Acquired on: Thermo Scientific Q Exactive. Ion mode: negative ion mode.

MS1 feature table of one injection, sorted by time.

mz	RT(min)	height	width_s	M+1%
549.995	7.80	1.6e5	15	-
383.484	7.81	8.5e5	47	-
460.992	7.81	8.4e5	47	-
497.658	7.81	6.1e5	44	-
332.478	7.81	4.7e5	48	-
840.001	7.81	3.1e5	32	-
837.006	7.81	2.9e5	44	-
838.670	7.81	2.9e5	41	-
479.990	7.81	2.7e5	19	-
783.670	7.81	2.5e5	30	-
873.339	7.81	1.8e5	31	-
604.996	7.81	1.5e5	11	-
555.322	7.81	1.3e5	11	-
140.923	7.81	1.2e5	4	-
840.667	7.81	1.2e5	22	-
804.666	7.81	1.1e5	25	-
381.487	7.81	6.5e5	48	-
465.984	7.81	3.4e5	45	-
481.322	7.81	3.1e5	34	-
380.488	7.81	3.0e5	47	-
802.003	7.81	2.0e5	16	-
568.995	7.81	1.7e5	33	-
391.652	7.81	1.3e5	13	-
946.007	7.81	1.3e5	11	-
926.342	7.81	1.2e5	11	-
462.323	7.82	2.1e5	24	-
834.676	7.82	1.4e5	23	-
839.502	7.82	1.4e5	15	-
550.661	7.82	2.5e5	34	-
447.318	7.82	2.4e5	33	-
447.983	7.82	1.4e5	10	-
489.490	7.83	6.2e5	48	-
274.482	7.83	2.6e5	46	-
326.487	7.83	2.6e5	48	-
486.495	7.83	1.4e5	13	-
623.330	7.83	1.1e5	8	-
515.991	7.83	8.0e5	45	-
445.321	7.83	4.7e5	44	-
275.481	7.83	4.1e5	47	-
464.320	7.83	2.1e5	15	-
458.995	7.83	1.8e5	49	-
519.320	7.83	1.5e5	15	-
483.319	7.83	1.5e5	9	-
639.666	7.83	1.4e5	12	-
874.670	7.83	1.4e5	17	-
465.651	7.83	1.1e5	9	-
70.927	7.84	1.4e5	4	-
142.919	7.84	1.3e5	4	-
427.653	7.84	4.4e5	44	-
461.990	7.85	7.0e5	47	-
500.321	7.85	6.7e5	40	-
517.989	7.85	6.2e5	47	-
435.488	7.85	5.7e5	47	-
515.326	7.85	3.4e5	23	-
446.652	7.85	3.3e5	43	-
784.336	7.85	3.2e5	5	-
692.669	7.85	3.1e5	36	-
481.987	7.85	2.7e5	40	-
839.336	7.85	2.4e5	19	-
410.651	7.85	2.2e5	31	-
660.661	7.85	2.1e5	11	-
439.483	7.85	2.0e5	42	-
676.998	7.85	1.9e5	12	34
678.330	7.85	1.6e5	6	-
390.986	7.85	1.2e5	34	-
835.508	7.85	1.1e5	5	-
571.990	7.85	1.1e5	17	-
691.337	7.85	1.1e5	6	-
408.987	7.86	7.1e5	48	-
694.666	7.86	6.9e5	44	-
695.332	7.86	6.8e5	44	19
490.489	7.86	6.2e5	47	-
384.483	7.86	6.2e5	47	-
302.981	7.86	5.7e5	47	-
838.005	7.86	5.7e5	44	51
488.492	7.86	4.9e5	48	-
445.987	7.86	4.7e5	42	-
444.655	7.86	4.0e5	43	-
552.658	7.86	4.0e5	34	-
443.990	7.86	3.4e5	39	-
487.493	7.86	2.9e5	46	-
640.997	7.86	2.4e5	18	-
501.652	7.86	2.4e5	35	-
543.492	7.86	2.0e5	48	-
837.506	7.86	2.0e5	22	-
459.993	7.86	2.0e5	44	-
767.334	7.86	1.6e5	12	-
499.655	7.86	7.7e5	44	-
411.983	7.86	7.1e5	47	-
696.663	7.86	4.9e5	44	-
516.657	7.86	4.6e5	42	16
110.917	7.86	4.5e5	47	-
785.002	7.86	2.9e5	22	-
463.654	7.86	2.7e5	29	-
412.981	7.86	2.0e5	45	-
765.336	7.86	1.7e5	15	-
430.316	7.86	1.6e5	8	-
595.496	7.86	1.5e5	47	-
803.335	7.86	1.4e5	6	-
498.990	7.87	8.5e5	44	-
491.487	7.87	4.8e5	46	-
426.987	7.87	4.3e5	45	-
276.479	7.87	3.6e5	47	-
587.327	7.87	1.8e5	9	-
729.335	7.87	1.7e5	10	-
781.007	7.87	1.2e5	46	48
694.333	7.87	1.2e5	35	-
386.479	7.87	1.7e5	38	-
87.999	7.87	1.1e5	25	-
428.319	7.88	4.1e5	42	-
692.003	7.88	2.0e5	8	-
500.987	7.88	4.0e5	18	-
140.922	7.88	1.5e5	16	-
498.657	7.88	1.2e5	31	-
329.981	7.88	1.2e5	47	-
353.987	7.89	7.0e5	47	-
428.984	7.89	3.1e5	44	-
730.001	7.89	2.3e5	41	-
675.667	7.89	1.7e5	7	-
244.038	7.89	3.1e5	7	-
406.990	7.89	2.4e5	43	-
514.660	7.89	1.9e5	9	-
782.339	7.89	1.6e5	40	-
231.953	7.89	1.2e5	44	-
305.976	7.90	7.1e5	48	-
551.327	7.90	3.5e5	44	-
91.966	7.90	8.0e5	47	-
837.339	7.90	3.1e5	42	-
429.650	7.90	2.1e5	35	-
554.656	7.90	1.9e5	9	-
127.943	7.91	8.0e5	48	-
252.973	7.91	4.6e5	47	-
496.993	7.91	4.3e5	42	-
146.967	7.91	4.3e5	48	-
209.064	7.91	2.6e5	8	-
405.992	7.91	2.2e5	48	-
604.330	7.91	1.2e5	4	-
246.035	7.91	1.1e5	5	-
426.322	7.91	3.9e5	38	-
944.011	7.91	1.7e5	4	-
836.507	7.91	1.5e5	19	-
176.952	7.91	1.4e5	46	-
502.318	7.91	1.2e5	30	-
277.478	7.92	2.6e5	46	-
781.674	7.92	1.2e5	6	-
128.035	7.93	2.5e5	30	-
196.973	7.93	1.3e5	43	-
144.066	7.95	1.6e5	10	-
137.024	7.97	1.6e5	8	-
102.027	7.97	1.5e5	7	-
152.002	7.98	3.8e5	8	-
79.957	7.99	1.5e5	29	-
126.987	7.99	1.2e5	5	-
256.039	7.99	2.9e5	7	11
171.004	7.99	1.6e5	40	-
167.989	8.00	2.0e5	10	-
258.920	8.00	1.3e5	6	-
198.954	8.01	2.3e5	6	-
148.007	8.01	1.4e5	7	-
231.992	8.02	5.0e5	8	-
128.892	8.02	3.6e5	10	-
330.918	8.02	2.1e5	4	26
132.886	8.02	1.6e5	10	-
145.050	8.02	1.3e5	20	-
312.908	8.02	1.3e5	6	25
108.902	8.02	1.1e5	12	-
210.931	8.03	1.8e5	5	-
214.072	8.03	1.1e5	6	-
303.146	8.03	7.5e5	9	17
208.934	8.03	4.7e5	5	-
261.087	8.03	2.2e5	8	17
96.922	8.03	1.8e5	57	-
115.003	8.04	6.6e5	17	6
190.037	8.04	5.8e5	18	-
130.889	8.04	3.9e5	9	-
140.986	8.04	3.4e5	9	-
150.056	8.04	2.4e5	17	-
250.039	8.04	1.4e5	10	-
168.066	8.05	3.8e5	13	9
325.107	8.05	1.2e5	7	-
195.010	8.05	1.3e5	13	-
115.040	8.06	4.2e5	51	-
137.986	8.06	1.6e5	10	-
230.996	8.06	1.4e5	9	-
413.104	8.06	1.3e5	11	-
114.038	8.06	1.2e5	18	-
235.072	8.06	7.1e5	6	12
191.082	8.06	6.0e5	8	12
325.159	8.06	5.7e5	10	9
319.139	8.06	4.9e5	10	20
193.013	8.06	3.6e5	13	-
94.965	8.06	2.1e5	9	-
322.149	8.06	1.6e5	8	31
99.008	8.06	1.3e5	6	-
355.116	8.06	1.1e5	8	-
114.031	8.07	1.6e5	13	-
293.078	8.07	1.6e5	8	-
361.136	8.07	1.3e5	8	-
267.118	8.07	1.4e5	7	-
261.097	8.07	1.2e5	7	-
164.836	8.08	6.1e5	20	-
411.107	8.08	4.2e5	11	-
85.029	8.08	2.3e5	24	-
257.819	8.08	1.1e5	4	-
255.822	8.08	1.1e5	5	-
139.984	8.09	7.9e5	7	-
274.002	8.09	3.5e5	9	12
116.972	8.10	4.1e5	42	-
128.999	8.10	3.4e5	24	-
130.996	8.10	2.1e5	24	-
122.975	8.11	8.9e5	16	-
73.029	8.11	7.7e5	52	-
110.975	8.11	5.8e5	17	-
321.112	8.11	1.7e5	7	-
118.969	8.11	1.4e5	32	-
130.957	8.11	1.4e5	66	-
191.019	8.12	2.7e5	15	-
159.905	8.12	2.2e5	10	-
276.977	8.12	1.8e5	11	-
322.076	8.12	1.8e5	18	-
111.008	8.12	1.3e5	29	-
213.051	8.12	1.2e5	16	-
225.025	8.13	2.4e5	27	-
297.031	8.13	1.9e5	12	21
205.049	8.13	1.2e5	16	-
194.045	8.14	3.5e5	19	10
223.028	8.14	2.6e5	27	-
305.056	8.14	2.3e5	13	-
230.006	8.14	1.1e5	15	-
228.009	8.14	1.1e5	19	-
235.013	8.14	1.6e5	19	-
195.088	8.14	1.5e5	11	-
258.055	8.15	7.7e5	20	-
71.013	8.15	2.1e5	39	-
226.012	8.15	3.3e5	22	-
173.009	8.15	3.1e5	22	-
373.034	8.15	2.4e5	9	-
186.924	8.15	2.2e5	11	-
341.032	8.15	1.5e5	12	-
246.056	8.15	1.3e5	24	-
170.023	8.15	1.3e5	8	-
375.130	8.15	1.1e5	13	-
294.032	8.16	3.5e5	17	12
96.969	8.16	2.2e5	44	-
135.894	8.16	1.7e5	18	-
220.032	8.16	1.2e5	10	-
233.016	8.16	4.5e5	20	-
224.067	8.16	3.2e5	20	-
148.040	8.16	2.1e5	18	-
175.001	8.16	1.6e5	23	-
158.846	8.16	1.4e5	17	-
106.041	8.16	1.1e5	2	-
155.865	8.16	1.1e5	24	-
192.030	8.17	2.3e5	16	-
329.152	8.17	2.1e5	15	-
153.868	8.17	1.7e5	21	-
136.891	8.17	4.3e5	18	-
148.015	8.17	1.7e5	21	-
296.028	8.18	1.6e5	15	-
211.953	8.20	1.8e5	17	-
215.005	8.21	1.4e5	21	-
288.018	8.22	2.7e5	13	14
250.101	8.23	1.1e5	10	-
243.134	8.24	1.7e5	9	-
124.984	8.24	1.6e5	38	-
252.108	8.25	1.9e5	9	21
249.097	8.28	8.0e5	9	-
255.118	8.28	6.6e5	9	6
632.300	8.29	2.5e5	10	39
193.815	8.29	1.3e5	21	-
111.020	8.30	3.1e5	17	-
201.802	8.31	2.4e5	26	-
273.066	8.32	3.5e5	32	-
321.051	8.32	1.3e5	24	-
309.042	8.33	2.2e5	29	-
236.004	8.33	1.8e5	31	-
155.009	8.34	4.6e5	12	-
94.980	8.34	4.2e5	47	-
250.047	8.34	1.4e5	31	-
130.051	8.37	5.5e5	9	7
156.018	8.37	1.3e5	37	-
276.066	8.39	1.4e5	10	-
187.860	8.40	1.3e5	21	-
89.052	8.41	2.0e5	1	-
101.060	8.43	3.1e5	33	-
269.133	8.43	2.0e5	8	-
263.113	8.43	1.8e5	8	16
127.001	8.44	1.4e5	33	-
213.033	8.45	1.3e5	8	-
176.002	8.47	3.2e5	11	-
88.997	8.47	3.2e5	2	-
162.042	8.48	4.0e5	23	-
142.998	8.49	4.0e5	14	-
89.051	8.49	3.8e5	5	-
201.057	8.50	2.3e5	9	-
180.041	8.50	1.1e5	11	-
103.074	8.51	2.8e5	4	-
89.052	8.51	2.6e5	4	-
187.041	8.51	2.4e5	12	9
105.044	8.51	1.2e5	11	-
171.027	8.53	1.3e5	13	-
104.043	8.54	8.2e5	12	-
185.043	8.54	2.0e5	11	-
83.025	8.56	4.6e5	40	-
101.060	8.56	2.9e5	4	-
164.137	8.56	2.1e5	2	-
103.073	8.57	2.8e5	10	-
89.051	8.59	3.2e5	2	-
88.998	8.59	3.2e5	4	-
235.072	8.59	1.5e5	8	-
143.107	8.60	2.7e5	43	-
138.019	8.61	4.1e5	46	-
174.016	8.61	2.9e5	10	-
103.007	8.62	1.1e5	2	-
195.060	8.62	2.1e5	9	-
101.060	8.63	2.8e5	19	-
99.008	8.64	4.7e5	11	-
164.137	8.65	3.9e5	5	-
164.003	8.65	3.7e5	2	-
191.044	8.65	1.7e5	9	-
267.073	8.66	3.5e5	35	-
214.021	8.67	1.6e5	7	-
88.040	8.69	2.7e5	4	-
130.051	8.70	3.5e5	5	7
201.087	8.71	1.2e5	8	-
144.103	8.71	2.3e5	26	-
130.051	8.72	3.6e5	5	-
217.997	8.72	3.2e5	2	-
164.002	8.72	3.2e5	2	-
101.024	8.75	4.9e5	4	-
321.080	8.75	1.5e5	12	-
219.077	8.76	2.8e5	18	-
83.025	8.76	3.8e5	13	-
186.103	8.76	3.2e5	218	-
322.076	8.78	5.9e5	13	-
364.123	8.78	1.5e5	12	-
119.035	8.78	3.0e5	4	-
278.058	8.79	2.0e5	9	-
300.106	8.79	3.1e5	8	-
445.199	8.80	5.1e5	8	19
202.992	8.80	1.1e5	2	-
303.080	8.80	6.8e5	10	12
276.061	8.80	6.7e5	9	-
303.029	8.80	5.0e5	10	15
116.972	8.80	2.5e5	71	-
459.195	8.80	1.6e5	6	-
244.099	8.80	1.6e5	12	-
88.040	8.81	9.0e5	7	-
221.110	8.81	1.2e5	8	-
129.019	8.82	6.3e5	14	-
94.980	8.82	3.7e5	5	-
148.048	8.82	2.1e5	11	-
444.203	8.82	1.4e5	6	-
164.002	8.82	5.0e5	2	-
138.019	8.82	4.2e5	4	-
244.082	8.83	1.1e5	9	-
218.003	8.83	5.8e5	3	-
101.024	8.83	4.6e5	9	5
392.120	8.83	1.1e5	10	-
410.130	8.84	1.4e5	9	-
105.989	8.85	6.0e5	54	-
116.050	8.85	4.0e5	13	-
283.103	8.85	2.3e5	12	-
181.073	8.86	1.7e5	9	-
94.980	8.87	4.5e5	3	-
164.139	8.87	7.8e5	1	-
164.006	8.87	6.6e5	2	-
130.135	8.87	2.6e5	2	-
130.041	8.87	2.0e5	3	-
141.069	8.89	1.1e5	9	-
164.137	8.89	7.7e5	4	-
142.998	8.89	2.9e5	6	-
587.215	8.89	1.9e5	9	-
585.208	8.90	3.8e5	11	43
116.050	8.90	3.8e5	3	-
94.980	8.91	5.0e5	3	-
88.040	8.91	3.4e5	5	-
583.201	8.92	4.1e5	10	33
146.045	8.92	1.1e5	7	-
119.947	8.92	4.2e5	49	-
194.045	8.92	2.4e5	9	-
202.989	8.92	1.3e5	13	-
164.003	8.93	9.0e5	4	-
130.039	8.93	5.3e5	4	-
130.133	8.93	3.7e5	4	-
105.989	8.95	5.7e5	3	-
199.037	8.95	5.0e5	8	6
203.173	8.95	1.4e5	8	-
164.006	8.96	8.9e5	3	9
218.002	8.96	2.1e5	3	-
202.992	8.96	1.2e5	2	-
142.998	8.98	3.3e5	5	9
101.060	8.98	2.6e5	11	-
112.985	8.98	1.4e5	83	-
105.989	8.99	5.7e5	5	-
94.980	8.99	5.1e5	4	-
115.040	8.99	3.4e5	6	-
262.057	8.99	1.1e5	7	-
306.083	9.00	1.5e5	25	-
246.074	9.00	7.5e5	33	14
